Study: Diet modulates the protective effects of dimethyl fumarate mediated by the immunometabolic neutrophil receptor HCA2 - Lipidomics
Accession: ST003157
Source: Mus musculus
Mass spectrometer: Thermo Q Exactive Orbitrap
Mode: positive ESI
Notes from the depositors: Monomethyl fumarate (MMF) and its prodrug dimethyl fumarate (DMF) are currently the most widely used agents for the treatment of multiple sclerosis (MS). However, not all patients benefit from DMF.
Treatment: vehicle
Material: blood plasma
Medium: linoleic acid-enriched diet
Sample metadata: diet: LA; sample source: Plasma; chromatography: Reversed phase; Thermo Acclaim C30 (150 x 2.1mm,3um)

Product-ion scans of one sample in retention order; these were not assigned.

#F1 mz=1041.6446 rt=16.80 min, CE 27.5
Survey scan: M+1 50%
86.097 178
91.954 94
146.982 99
238.911 43
463.868 45
654.618 999
723.417 49
778.611 872
837.687 420
974.581 47

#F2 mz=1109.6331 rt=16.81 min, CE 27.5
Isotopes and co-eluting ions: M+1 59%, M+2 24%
86.097 181
91.949 123
91.955 142
146.982 156
379.005 54
402.835 62
463.776 52
654.619 988
778.611 999
837.685 481

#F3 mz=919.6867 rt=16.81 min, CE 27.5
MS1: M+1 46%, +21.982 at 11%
86.097 220
91.948 122
91.954 170
146.982 126
184.074 988
185.079 75
536.425 73
654.619 999
778.608 572
837.672 180

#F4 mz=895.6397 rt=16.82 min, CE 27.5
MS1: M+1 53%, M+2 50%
86.097 234
91.948 137
91.954 135
146.983 180
184.074 217
644.176 71
654.619 999
659.038 73
778.613 511
837.682 143

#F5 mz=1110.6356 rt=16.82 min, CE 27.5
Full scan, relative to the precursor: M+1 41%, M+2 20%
86.097 242
91.949 378
91.955 181
282.183 121
654.613 213
655.622 837
778.605 290
779.615 999
837.663 130
838.684 470

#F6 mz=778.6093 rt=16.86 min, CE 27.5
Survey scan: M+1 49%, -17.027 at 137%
91.949 999
91.956 350
146.983 257
184.074 211
298.939 177
617.146 189
654.617 706

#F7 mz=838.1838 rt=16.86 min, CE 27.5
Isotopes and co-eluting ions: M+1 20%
86.097 378
91.952 104
146.982 355
654.618 999
655.623 272
778.611 378
779.620 111

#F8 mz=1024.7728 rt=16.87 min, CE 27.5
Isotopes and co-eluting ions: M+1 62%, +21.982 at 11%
74.007 394
85.101 558
91.949 999
91.954 652
665.593 948

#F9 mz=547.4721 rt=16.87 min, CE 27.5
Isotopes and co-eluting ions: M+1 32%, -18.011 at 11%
88.923 209
91.953 999
95.086 297
130.034 235
354.320 209

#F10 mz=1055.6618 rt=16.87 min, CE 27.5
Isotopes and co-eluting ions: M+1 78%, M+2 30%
86.097 179
91.948 424
91.955 299
112.844 123
358.348 117
654.621 725
778.609 999
837.681 329
886.304 145

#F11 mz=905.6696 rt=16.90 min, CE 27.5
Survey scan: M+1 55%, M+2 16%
86.097 253
146.982 164
184.074 87
654.619 999
778.612 634
837.685 162

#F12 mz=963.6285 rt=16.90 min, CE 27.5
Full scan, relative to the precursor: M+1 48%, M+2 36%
90.033 145
91.948 347
91.954 297
255.219 148
654.623 999
680.544 175
778.608 590

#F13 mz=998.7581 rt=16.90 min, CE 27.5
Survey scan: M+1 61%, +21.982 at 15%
86.874 146
91.952 999
169.051 172
219.175 423
278.101 165
361.274 542
420.325 211
570.210 165
779.724 163

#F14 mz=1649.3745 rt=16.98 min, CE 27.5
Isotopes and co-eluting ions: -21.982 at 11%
124.388 59
146.981 74
184.854 63
345.364 75
654.615 999
778.608 659
834.685 197
835.690 390
836.692 310
837.689 233

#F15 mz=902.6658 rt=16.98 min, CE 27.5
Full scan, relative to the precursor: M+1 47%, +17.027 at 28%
80.998 92
91.952 329
184.074 119
309.367 94
468.556 97
532.627 98
599.525 134
825.363 110
834.543 119
834.683 999

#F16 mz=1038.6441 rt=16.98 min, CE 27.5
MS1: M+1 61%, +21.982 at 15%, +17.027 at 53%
91.951 394
184.075 88
292.244 69
420.487 71
504.612 93
834.681 999
856.645 124

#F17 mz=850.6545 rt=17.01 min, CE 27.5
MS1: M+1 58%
75.075 274
86.097 426
91.948 294
91.953 731
146.982 735
161.134 259
184.074 706
529.704 341
585.700 469
850.655 999

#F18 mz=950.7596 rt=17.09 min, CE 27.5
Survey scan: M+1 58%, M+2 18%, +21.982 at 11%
71.086 341
91.949 745
94.952 232
109.924 259
213.114 286
326.694 286
414.294 278
591.570 999

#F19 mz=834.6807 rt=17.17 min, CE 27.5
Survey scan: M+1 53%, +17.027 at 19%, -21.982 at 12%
91.952 111
114.038 26
184.074 139
270.779 34
403.842 30
520.234 29
554.486 31
677.200 32
710.144 33
834.683 999

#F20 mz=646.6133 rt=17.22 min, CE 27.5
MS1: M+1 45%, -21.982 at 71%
91.949 31
91.955 26
120.120 13
131.984 13
179.878 13
264.270 23
265.275 27
380.999 14
437.371 15
646.613 999

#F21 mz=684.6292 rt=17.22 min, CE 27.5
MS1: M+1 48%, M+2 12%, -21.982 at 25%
70.067 43
76.070 66
91.949 112
137.075 68
550.435 58
589.827 79
613.671 59
684.629 999

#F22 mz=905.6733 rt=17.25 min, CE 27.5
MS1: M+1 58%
86.097 172
89.965 123
91.951 459
146.983 170
184.074 121
654.621 999
703.599 136
778.619 611
837.677 148
859.204 107

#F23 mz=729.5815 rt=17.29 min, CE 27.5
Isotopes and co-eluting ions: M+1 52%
91.948 137
91.953 412
93.022 94
153.181 118
186.227 128
361.236 999
642.081 138
729.575 543

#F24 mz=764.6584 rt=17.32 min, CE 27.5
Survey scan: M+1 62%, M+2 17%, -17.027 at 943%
73.079 288
91.950 999
92.921 278
151.938 318
315.195 306

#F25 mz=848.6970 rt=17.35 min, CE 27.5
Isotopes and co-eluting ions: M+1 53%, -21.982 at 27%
91.948 116
91.954 108
184.075 110
200.229 50
330.897 66
412.243 56
579.499 67
641.647 62
708.758 61
848.699 999

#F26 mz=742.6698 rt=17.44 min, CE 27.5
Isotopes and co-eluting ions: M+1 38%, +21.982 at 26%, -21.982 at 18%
91.949 444
91.955 297
97.080 151
131.829 151
185.945 191
325.721 154
449.540 175
542.489 349
636.240 173
742.675 999

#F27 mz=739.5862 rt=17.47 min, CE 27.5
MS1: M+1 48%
89.994 354
91.948 799
91.954 912
739.580 999

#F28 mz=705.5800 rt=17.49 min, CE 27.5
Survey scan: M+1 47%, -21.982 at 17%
91.951 679
165.994 323
344.807 394
356.844 336
395.980 318
475.512 396
619.193 472
705.580 999

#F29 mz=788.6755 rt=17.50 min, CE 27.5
91.951 69
184.074 999

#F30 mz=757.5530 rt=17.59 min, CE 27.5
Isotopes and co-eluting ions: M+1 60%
90.977 104
91.948 58
91.954 50
183.175 51
439.380 162
461.362 126
467.411 248
489.393 265
689.571 999

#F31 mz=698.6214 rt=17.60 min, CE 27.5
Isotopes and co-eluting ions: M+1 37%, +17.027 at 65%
54.995 262
63.911 272
91.948 562
91.954 999
181.102 319
270.192 333
292.021 370
318.354 338
521.358 386
614.827 371

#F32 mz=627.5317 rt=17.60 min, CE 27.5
67.055 302
79.986 265
85.101 371
91.949 999
198.223 282
203.966 302
434.442 400
546.596 383

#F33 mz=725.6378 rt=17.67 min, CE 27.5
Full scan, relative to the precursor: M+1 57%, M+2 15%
59.061 441
91.950 999
184.835 280
228.055 302
698.438 456

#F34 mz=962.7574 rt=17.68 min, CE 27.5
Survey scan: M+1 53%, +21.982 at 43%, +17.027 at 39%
90.977 65
91.951 122
158.964 105
226.952 107
254.249 56
282.280 999

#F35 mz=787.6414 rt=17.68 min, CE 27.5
86.097 47
91.948 50
91.954 55
184.074 999
185.077 123
293.210 55
787.636 78

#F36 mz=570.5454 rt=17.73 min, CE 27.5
57.070 639
71.086 465
81.070 437
83.086 299
85.102 372
90.996 323
91.951 999
185.039 319
225.869 341
570.544 435

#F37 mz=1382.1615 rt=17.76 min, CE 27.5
411.349 67
433.329 76
461.362 67
467.411 60
489.392 70
493.426 75
515.408 98
543.441 65
689.571 497
715.587 999

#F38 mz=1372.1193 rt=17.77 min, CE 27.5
179.204 654
204.209 607
296.821 691
372.280 718
401.439 681
664.796 774
705.542 999
790.474 651
1114.204 734

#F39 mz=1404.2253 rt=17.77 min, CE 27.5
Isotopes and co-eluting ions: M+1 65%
183.175 214
359.036 168
411.347 766
412.356 355
439.381 415
493.427 999
494.430 415
519.442 242
521.460 756
522.460 211

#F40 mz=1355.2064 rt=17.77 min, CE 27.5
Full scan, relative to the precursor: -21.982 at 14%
95.086 45
183.174 53
439.377 75
440.384 78
461.361 75
467.412 165
469.416 48
489.392 139
495.440 54
689.571 999

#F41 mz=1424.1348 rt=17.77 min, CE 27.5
405.905 297
446.348 274
689.570 964
690.571 999

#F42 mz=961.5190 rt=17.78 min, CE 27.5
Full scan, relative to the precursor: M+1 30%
90.977 491
91.953 316
158.965 828
226.952 999
258.119 154
347.815 156
800.128 143

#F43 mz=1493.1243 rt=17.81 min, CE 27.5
121.151 816
220.264 755
756.193 809
921.931 999

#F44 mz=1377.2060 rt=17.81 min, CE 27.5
95.086 162
109.102 151
183.175 140
411.349 999
439.381 589
465.394 171
467.411 729
493.427 542
495.441 189
521.461 422

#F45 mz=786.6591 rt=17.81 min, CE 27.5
91.950 59
184.074 999

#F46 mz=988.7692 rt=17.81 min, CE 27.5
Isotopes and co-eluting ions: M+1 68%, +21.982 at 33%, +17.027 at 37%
85.009 127
105.110 149
186.049 141
226.952 152
282.280 927
308.296 999
894.287 164

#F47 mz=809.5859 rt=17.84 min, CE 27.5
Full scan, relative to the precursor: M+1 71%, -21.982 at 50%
91.948 319
91.954 564
184.073 902
355.187 234
541.424 298
614.931 234
660.437 239
738.090 256
741.609 999
803.758 278

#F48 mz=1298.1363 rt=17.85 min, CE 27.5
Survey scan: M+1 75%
91.952 999
144.006 143
336.020 153
345.272 134
496.317 147
616.716 181
631.562 199
689.570 309
715.581 492
1267.857 188

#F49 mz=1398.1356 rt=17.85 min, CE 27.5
292.084 918
310.890 744
493.401 999
709.345 953
1056.043 909

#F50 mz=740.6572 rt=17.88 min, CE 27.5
83.085 493
85.101 547
91.949 999
91.955 654
95.086 687
184.179 618
192.930 480
442.388 674
522.451 910
523.448 712

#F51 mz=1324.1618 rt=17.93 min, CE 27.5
91.950 999
214.809 160
241.946 170
553.175 162
577.212 216
594.585 150
594.709 151
741.604 282
742.605 436

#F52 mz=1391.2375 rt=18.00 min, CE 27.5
439.380 44
461.358 49
519.440 53
541.424 103
672.628 999
741.602 685

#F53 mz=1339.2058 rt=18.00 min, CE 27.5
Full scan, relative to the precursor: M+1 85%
672.628 999
689.570 184

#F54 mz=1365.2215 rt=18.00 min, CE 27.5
153.114 44
672.628 999
715.590 283

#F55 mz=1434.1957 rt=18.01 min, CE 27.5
142.054 565
281.065 653
299.814 610
450.727 630
598.997 711
741.597 915
742.595 999
1334.409 763

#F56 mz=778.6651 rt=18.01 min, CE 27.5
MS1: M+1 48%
60.081 411
86.970 223
91.950 999
274.185 218
313.383 279
689.233 239

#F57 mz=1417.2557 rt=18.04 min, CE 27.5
435.357 150
589.090 201
610.455 165
672.626 658
673.633 747
767.616 655
768.616 999
1394.326 171

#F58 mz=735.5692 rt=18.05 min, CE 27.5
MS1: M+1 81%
91.948 241
91.953 434
121.086 203
148.180 248
237.261 201
277.866 179
349.215 931
355.174 235
367.225 999
735.562 844

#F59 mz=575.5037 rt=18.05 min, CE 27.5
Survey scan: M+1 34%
77.035 276
81.070 428
91.950 999
91.956 299
95.085 538
123.118 452
211.751 422

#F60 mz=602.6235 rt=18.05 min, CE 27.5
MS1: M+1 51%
73.079 93
91.951 176
124.885 134
132.031 113
252.270 999
429.791 119
487.263 117
493.493 118

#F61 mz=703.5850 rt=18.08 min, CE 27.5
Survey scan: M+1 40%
91.950 455
91.955 285
183.175 202
184.074 339
439.381 235
461.362 207
481.424 309
490.298 158
503.407 232
703.584 999

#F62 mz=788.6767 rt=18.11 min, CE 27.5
81.070 58
91.948 47
91.954 51
95.086 57
155.143 41
184.074 999
491.413 110

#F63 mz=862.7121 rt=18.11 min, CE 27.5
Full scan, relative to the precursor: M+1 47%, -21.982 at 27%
69.042 78
91.953 302
95.857 101
95.910 72
198.786 73
386.863 74
518.258 77
862.714 999

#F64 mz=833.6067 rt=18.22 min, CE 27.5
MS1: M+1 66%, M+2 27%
91.949 999
184.075 623
244.949 290
337.106 287
427.948 272
439.332 288
516.328 302

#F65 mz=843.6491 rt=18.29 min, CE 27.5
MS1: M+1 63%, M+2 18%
86.097 50
91.952 125
184.074 999
394.705 42
493.422 46
515.410 81
589.427 40
764.785 46
843.651 289

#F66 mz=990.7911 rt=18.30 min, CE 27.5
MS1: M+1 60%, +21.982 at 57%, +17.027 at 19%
73.022 65
91.949 332
201.821 87
282.280 999
296.124 78
308.296 81
460.309 78
829.558 82

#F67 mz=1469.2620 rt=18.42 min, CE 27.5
126.100 107
153.935 110
183.952 114
372.680 116
406.889 102
674.642 420
817.612 999

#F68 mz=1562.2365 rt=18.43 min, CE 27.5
275.526 521
452.499 496
767.625 514
768.620 699
817.613 868
818.620 999
867.219 577
1094.909 509
1131.070 574
1490.127 611

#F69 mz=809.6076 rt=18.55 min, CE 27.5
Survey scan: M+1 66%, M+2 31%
60.007 220
91.951 999
164.034 306
184.074 689
184.990 281
587.432 292
692.752 305

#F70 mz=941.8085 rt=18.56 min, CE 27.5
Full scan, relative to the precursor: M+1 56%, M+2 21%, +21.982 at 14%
86.097 79
91.949 168
91.955 51
184.074 999
282.280 46

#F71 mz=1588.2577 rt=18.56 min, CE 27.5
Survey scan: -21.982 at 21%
120.261 196
146.843 194
178.168 184
244.000 235
352.379 241
457.327 258
656.327 299
793.637 999
794.638 531
1473.568 376

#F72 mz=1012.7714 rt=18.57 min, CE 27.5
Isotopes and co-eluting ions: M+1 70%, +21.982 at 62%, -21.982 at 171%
91.949 485
91.954 486
120.967 999
139.958 255
143.863 270
155.137 245
399.054 291
402.241 708
633.525 458
731.496 459

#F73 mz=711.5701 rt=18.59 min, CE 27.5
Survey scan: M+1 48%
91.952 936
100.872 286
153.865 351
159.105 341
189.934 348
325.214 395
343.224 981
366.373 341
711.570 999

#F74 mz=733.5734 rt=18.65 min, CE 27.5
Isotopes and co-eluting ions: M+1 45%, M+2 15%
67.074 521
91.951 999
139.944 526
172.828 535
182.895 521
184.074 627
203.135 581
494.786 621
505.332 582
682.710 624

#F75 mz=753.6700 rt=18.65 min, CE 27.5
59.061 927
82.013 291
91.950 729
162.906 352
181.793 403
184.074 999
191.851 358
278.869 339
556.025 382

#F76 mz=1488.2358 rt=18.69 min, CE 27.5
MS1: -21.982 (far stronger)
152.154 435
495.447 415
699.981 440
765.043 448
793.641 999

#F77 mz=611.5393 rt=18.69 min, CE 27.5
50.475 235
57.644 246
61.279 238
81.070 321
91.951 999
115.962 260
126.658 307
258.592 295

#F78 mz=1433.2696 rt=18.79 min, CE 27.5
109.102 171
123.117 53
183.175 281
211.207 51
439.379 999
467.411 339
493.426 106
495.442 673
521.458 985
549.490 44

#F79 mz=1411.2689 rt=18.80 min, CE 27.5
183.175 68
439.382 126
440.382 94
461.360 88
467.410 110
495.442 168
496.448 131
497.448 96
517.424 132
717.603 999

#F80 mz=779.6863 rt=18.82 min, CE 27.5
64.694 208
69.264 238
83.852 230
84.591 278
91.953 999
296.725 272
363.970 282

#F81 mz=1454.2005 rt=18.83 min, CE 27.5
209.213 706
283.086 766
716.293 815
803.695 936
930.184 858
1017.648 989
1151.296 816
1276.699 999
1339.102 809

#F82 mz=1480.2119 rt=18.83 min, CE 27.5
168.198 224
420.400 250
717.606 999
880.418 228
933.313 274
1049.694 268

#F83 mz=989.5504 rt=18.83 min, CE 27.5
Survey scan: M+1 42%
76.929 129
82.114 116
90.977 465
91.953 376
158.965 977
226.952 999
350.724 163
518.256 146
758.984 152

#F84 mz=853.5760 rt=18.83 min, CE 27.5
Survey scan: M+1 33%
76.037 97
91.951 999
180.175 122
190.235 120
228.966 117
624.456 143
706.600 136

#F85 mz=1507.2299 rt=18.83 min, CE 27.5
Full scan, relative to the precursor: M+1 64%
180.266 691
365.135 721
585.502 877
597.614 846
691.384 811
743.612 817
872.836 744
1315.766 999

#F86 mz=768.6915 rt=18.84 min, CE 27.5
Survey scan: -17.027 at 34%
74.060 773
74.097 881
91.949 876
95.086 999
469.418 797
470.421 587
522.448 491
523.458 466
550.481 682
551.487 574

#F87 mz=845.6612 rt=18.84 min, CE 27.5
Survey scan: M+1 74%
63.950 183
91.948 421
91.954 795
100.959 185
105.049 170
108.934 203
184.074 359
272.225 210
471.791 219
845.666 999

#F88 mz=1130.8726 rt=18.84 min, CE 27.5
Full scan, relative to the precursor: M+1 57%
91.949 99
184.074 999
334.328 48
744.869 58
1024.182 58

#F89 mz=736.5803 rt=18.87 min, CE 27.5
91.950 999
103.893 480
134.886 529
228.153 558

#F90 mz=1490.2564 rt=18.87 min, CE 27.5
467.413 66
489.394 60
519.441 74
541.425 109
543.443 62
547.474 61
569.455 82
743.618 466
769.634 999
795.650 238

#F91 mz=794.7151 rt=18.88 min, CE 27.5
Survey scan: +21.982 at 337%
60.968 222
65.037 215
67.082 240
91.950 999
264.839 302
266.988 319
280.824 300
454.388 275
656.097 262

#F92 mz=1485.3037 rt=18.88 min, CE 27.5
439.380 716
440.386 429
467.411 999
468.413 450
514.297 333
519.437 438
520.444 523
521.454 895
547.473 538
1203.478 381

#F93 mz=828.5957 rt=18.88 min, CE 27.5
80.948 566
91.953 999
97.855 241
184.074 381
261.287 307
422.826 289
601.837 316
770.637 303

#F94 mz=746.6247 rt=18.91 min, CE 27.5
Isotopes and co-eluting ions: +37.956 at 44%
58.964 227
82.109 213
91.952 999
184.075 376
327.938 283
458.849 278
475.099 284
746.620 885

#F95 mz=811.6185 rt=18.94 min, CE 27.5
91.952 293
184.074 999
185.077 178
547.314 152
705.208 172

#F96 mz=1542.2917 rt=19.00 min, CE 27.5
131.452 298
149.365 301
152.764 295
542.525 344
769.627 869
770.634 996
795.645 857
796.647 999
822.666 752

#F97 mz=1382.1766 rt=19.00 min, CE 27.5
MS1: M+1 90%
224.962 120
287.156 113
301.891 116
448.158 170
566.036 127
594.672 134
769.634 999

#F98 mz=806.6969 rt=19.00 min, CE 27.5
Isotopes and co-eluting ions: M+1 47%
60.056 343
60.081 866
91.949 489
125.032 221
184.075 999
360.013 212
648.998 214

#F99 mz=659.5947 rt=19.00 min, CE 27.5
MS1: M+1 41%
91.950 809
113.074 233
199.015 255
530.617 282
659.592 999

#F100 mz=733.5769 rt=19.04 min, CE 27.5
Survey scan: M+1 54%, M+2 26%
82.997 365
89.883 354
91.950 999
184.075 443
461.008 443
555.428 460

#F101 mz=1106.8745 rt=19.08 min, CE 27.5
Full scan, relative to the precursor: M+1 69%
86.097 54
91.953 166
105.854 44
136.993 43
146.864 47
184.074 999
202.804 47
243.003 45
319.290 60
454.535 48

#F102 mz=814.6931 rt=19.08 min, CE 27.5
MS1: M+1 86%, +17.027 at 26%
91.951 612
95.086 132
104.953 147
184.074 999
425.208 172
486.164 141
499.369 160
565.103 161
578.650 179

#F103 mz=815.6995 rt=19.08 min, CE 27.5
80.985 71
83.086 103
91.948 116
91.954 195
175.926 70
184.074 999
186.790 75
286.948 67
601.718 77

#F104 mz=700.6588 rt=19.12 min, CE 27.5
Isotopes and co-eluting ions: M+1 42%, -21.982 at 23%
79.031 187
91.950 473
110.995 140
132.131 170
144.155 178
218.973 150
276.779 190
361.258 179
579.836 174
700.662 999

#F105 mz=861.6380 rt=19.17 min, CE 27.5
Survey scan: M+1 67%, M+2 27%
91.949 999
153.069 290
184.074 714
421.250 346
432.374 309
480.099 290

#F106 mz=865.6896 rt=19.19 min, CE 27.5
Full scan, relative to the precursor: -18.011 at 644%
80.902 161
91.950 490
227.050 163
317.209 705
632.823 177
865.693 999

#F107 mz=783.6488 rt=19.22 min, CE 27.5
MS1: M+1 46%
62.980 110
91.951 532
184.074 571
372.080 157
398.435 130
441.426 134
578.220 159
608.783 134
778.101 152
783.653 999

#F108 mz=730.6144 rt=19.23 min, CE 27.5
91.952 999
117.845 175
133.947 196
140.180 193
265.955 238
352.312 219
521.835 297

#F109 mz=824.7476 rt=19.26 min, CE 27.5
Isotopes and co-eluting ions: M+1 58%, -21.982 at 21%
69.012 117
91.947 135
91.952 523
102.905 128
184.074 128
192.146 143
484.796 161
824.756 999

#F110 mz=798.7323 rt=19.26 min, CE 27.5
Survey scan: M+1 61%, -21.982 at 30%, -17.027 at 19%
91.949 525
91.955 396
222.205 194
222.919 172
240.966 213
411.809 174
490.565 183
585.586 174
705.568 180
798.724 999

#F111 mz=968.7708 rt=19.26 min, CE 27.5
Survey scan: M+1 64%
91.954 537
110.958 254
184.073 383
282.280 999
310.311 492

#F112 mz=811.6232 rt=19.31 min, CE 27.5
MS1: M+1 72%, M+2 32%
91.950 802
127.879 180
133.084 174
184.074 999
806.638 209

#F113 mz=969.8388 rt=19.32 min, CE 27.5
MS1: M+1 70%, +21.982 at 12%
86.097 89
91.953 120
184.074 999
282.279 62

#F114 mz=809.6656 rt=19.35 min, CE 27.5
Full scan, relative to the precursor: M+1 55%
91.951 787
184.074 293
299.219 202
333.151 218
495.948 198
588.755 245
593.969 253
622.249 199
712.801 224
809.663 999

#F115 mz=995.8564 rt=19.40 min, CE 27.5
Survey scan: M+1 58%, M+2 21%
86.097 61
91.948 42
91.954 90
184.074 999

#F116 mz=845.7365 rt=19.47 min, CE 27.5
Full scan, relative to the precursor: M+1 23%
67.055 447
71.086 385
81.070 591
91.949 999
91.955 613
109.101 447
121.102 376
131.948 354
184.072 384
610.461 424

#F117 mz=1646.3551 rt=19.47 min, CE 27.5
114.004 351
152.181 370
163.463 361
168.581 448
361.400 638
429.945 526
847.677 843
848.681 999
1434.456 640

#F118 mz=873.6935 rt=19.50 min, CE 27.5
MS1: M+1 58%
91.952 257
95.086 119
109.102 97
184.075 148
547.475 171
569.453 125
593.457 150
619.469 170
750.479 97
873.697 999
